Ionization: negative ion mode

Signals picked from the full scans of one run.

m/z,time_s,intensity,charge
657.409,1000,1.6e1,-
763.582,1001,4.6e1,-
923.697,1001,4.2e1,-
293.187,1001,3.3e1,-
118.931,1001,1.8e1,-
1104.833,1001,3.6e1,-
1225.883,1001,3.3e1,-
1189.789,1001,2.5e1,-
951.772,1002,4.3e1,-
917.697,1002,3.6e1,1
325.195,1002,2.1e1,-
123.906,1002,2.1e1,-
817.617,1002,1.8e1,-
1034.767,1002,4.9e1,-
1110.813,1002,2.2e1,-
1161.866,1003,4.1e1,-
1150.858,1003,3.9e1,-
395.270,1003,3.8e1,-
1159.823,1003,2.7e1,-
713.199,1003,2.1e1,-
1136.853,1003,5.4e1,-
916.694,1003,4.1e1,-
671.508,1003,3.0e1,-
1036.803,1003,2.6e1,-
1210.913,1003,1.4e1,-
1126.815,1003,1.4e1,-
1255.920,1003,1.2e1,-
669.511,1004,6.8e1,-
874.687,1004,3.3e1,-
943.688,1004,3.2e1,-
900.712,1004,2.3e1,-
996.797,1004,2.3e1,-
1176.855,1004,2.1e1,-
1037.768,1004,1.7e1,-
1442.098,1004,1.2e1,-
831.630,1004,5.0e1,-
1089.830,1004,5.0e1,-
1090.850,1004,4.1e1,-
952.803,1004,3.1e1,-
847.631,1004,2.5e1,-
